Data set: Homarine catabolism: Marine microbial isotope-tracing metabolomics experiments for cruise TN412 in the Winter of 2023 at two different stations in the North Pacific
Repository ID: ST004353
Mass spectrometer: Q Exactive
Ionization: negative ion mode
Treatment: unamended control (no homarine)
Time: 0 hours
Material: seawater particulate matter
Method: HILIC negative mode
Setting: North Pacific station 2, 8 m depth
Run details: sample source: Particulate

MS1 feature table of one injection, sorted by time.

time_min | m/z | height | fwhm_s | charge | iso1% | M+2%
21.72 | 98.966 | 5.2e4 | 8 | - | - | -
21.72 | 170.047 | 4.5e4 | 7 | - | - | -
21.74 | 94.992 | 1.7e5 | 95 | - | - | -
21.74 | 217.084 | 4.3e4 | 8 | - | - | -
21.75 | 203.929 | 7.3e4 | 20 | - | - | -
21.80 | 149.962 | 4.5e4 | 16 | - | - | -
21.81 | 256.911 | 6.0e4 | 29 | - | - | -
21.83 | 194.057 | 5.2e4 | 26 | - | - | -
21.85 | 61.036 | 5.6e4 | 21 | - | - | -
21.85 | 162.959 | 4.3e4 | 22 | - | - | -
21.91 | 253.903 | 6.8e4 | 41 | - | - | -
21.91 | 176.065 | 4.6e4 | 22 | - | - | -
21.91 | 88.039 | 4.6e4 | 13 | - | - | -
21.92 | 196.062 | 7.7e4 | 19 | - | - | -
21.92 | 137.071 | 4.7e4 | 13 | - | - | -
21.94 | 135.067 | 9.9e4 | 23 | - | - | -
21.94 | 338.896 | 4.9e4 | 16 | - | - | -
21.96 | 107.043 | 4.5e5 | 83 | - | - | -
21.96 | 137.035 | 2.5e5 | 9 | - | - | -
21.96 | 96.056 | 1.9e5 | 32 | - | - | -
21.96 | 201.078 | 1.3e5 | 49 | - | - | -
21.96 | 346.878 | 4.4e4 | 10 | - | - | -
21.96 | 119.043 | 4.4e4 | 9 | - | - | -
21.97 | 90.009 | 5.2e5 | 18 | - | - | -
21.97 | 61.017 | 3.4e5 | 7 | - | - | -
21.97 | 117.020 | 1.5e5 | 16 | - | - | -
21.97 | 174.067 | 1.2e5 | 13 | - | - | -
21.97 | 228.089 | 1.0e5 | 27 | - | - | -
21.99 | 202.073 | 2.1e5 | 11 | - | - | -
21.99 | 119.060 | 1.2e5 | 13 | - | - | -
21.99 | 256.911 | 9.9e4 | 6 | - | - | -
21.99 | 117.045 | 9.5e4 | 16 | - | - | -
21.99 | 158.072 | 8.9e4 | 28 | - | - | -
21.99 | 118.004 | 7.2e4 | 52 | - | - | -
21.99 | 122.071 | 6.8e4 | 56 | - | - | -
21.99 | 199.073 | 6.5e4 | 29 | - | - | -
21.99 | 241.084 | 5.8e4 | 47 | - | - | -
21.99 | 211.912 | 4.8e4 | 7 | - | - | -
21.99 | 242.105 | 4.8e4 | 22 | - | - | -
21.99 | 106.016 | 4.4e4 | 7 | - | - | -
22.00 | 61.017 | 2.5e5 | 11 | - | - | -
22.00 | 89.013 | 2.4e5 | 79 | - | - | -
22.00 | 135.019 | 8.9e4 | 9 | - | - | -
22.00 | 185.046 | 7.0e4 | 16 | - | - | -
22.00 | 61.003 | 6.0e4 | 16 | - | - | -
22.00 | 170.047 | 4.8e4 | 15 | - | - | -
22.00 | 124.014 | 4.7e4 | 51 | - | - | -
22.02 | 138.030 | 2.0e5 | 12 | - | - | -
22.02 | 214.081 | 1.4e5 | 64 | - | - | -
22.02 | 184.062 | 1.3e5 | 12 | - | - | -
22.02 | 200.057 | 9.8e4 | 27 | - | - | -
22.02 | 164.065 | 6.2e4 | 64 | - | - | -
22.02 | 174.940 | 5.4e4 | 76 | - | - | -
22.02 | 218.105 | 4.8e4 | 10 | - | - | -
22.02 | 206.068 | 4.5e4 | 7 | - | - | -
22.02 | 230.068 | 4.4e4 | 10 | - | - | -
22.02 | 129.045 | 4.3e4 | 7 | - | - | -
22.03 | 161.083 | 1.1e5 | 45 | - | - | -
22.03 | 230.105 | 6.9e4 | 9 | - | - | -
22.03 | 155.036 | 5.9e4 | 27 | - | - | -
22.05 | 108.019 | 4.1e5 | 49 | - | - | -
22.05 | 198.078 | 1.4e5 | 49 | - | - | -
22.06 | 211.073 | 5.0e4 | 29 | - | - | -
22.06 | 274.909 | 4.7e4 | 7 | - | - | -
22.08 | 61.998 | 1.0e5 | 87 | - | - | -
22.08 | 315.884 | 5.3e4 | 10 | - | - | -
22.08 | 245.914 | 5.0e4 | 18 | - | - | -
22.10 | 222.930 | 6.7e4 | 58 | - | - | -
22.10 | 157.011 | 4.8e4 | 10 | - | - | -
22.16 | 61.017 | 2.4e5 | 9 | - | - | -
22.17 | 108.032 | 4.6e4 | 11 | - | - | -
22.20 | 140.965 | 1.9e5 | 8 | - | - | -
22.20 | 61.027 | 5.6e4 | 10 | - | - | -
22.20 | 83.032 | 5.0e4 | 66 | - | - | -
22.22 | 94.979 | 4.6e5 | 47 | - | - | -
22.24 | 149.962 | 4.3e4 | 22 | - | - | -
22.27 | 61.036 | 7.0e4 | 7 | - | - | -
22.30 | 108.019 | 4.7e5 | 13 | - | - | -
22.30 | 116.024 | 3.1e5 | 44 | - | - | -
22.30 | 89.013 | 2.7e5 | 39 | - | - | -
22.30 | 61.001 | 2.1e5 | 7 | - | - | -
22.30 | 110.043 | 1.7e5 | 44 | - | - | -
22.30 | 213.074 | 1.1e5 | 6 | - | - | -
22.30 | 162.078 | 8.6e4 | 49 | - | - | -
22.30 | 137.054 | 8.5e4 | 44 | - | - | -
22.30 | 192.077 | 6.0e4 | 96 | - | - | -
22.30 | 181.073 | 5.2e4 | 44 | - | - | -
22.30 | 145.040 | 4.9e4 | 20 | - | - | -
22.30 | 106.016 | 4.3e4 | 20 | - | - | -
22.31 | 188.057 | 1.4e5 | 30 | - | - | -
22.31 | 178.073 | 6.6e4 | 28 | - | - | -
22.31 | 80.024 | 6.0e4 | 25 | - | - | -
22.31 | 132.039 | 5.4e4 | 41 | - | - | -
22.31 | 240.089 | 5.1e4 | 8 | - | - | -
22.31 | 123.067 | 4.8e4 | 55 | - | - | -
22.31 | 122.054 | 4.7e4 | 57 | - | - | -
22.31 | 146.046 | 4.5e4 | 18 | - | - | -
22.35 | 232.924 | 4.5e4 | 8 | - | - | -
22.36 | 135.944 | 4.4e5 | 168 | - | - | -
22.36 | 140.965 | 1.8e5 | 49 | - | - | -
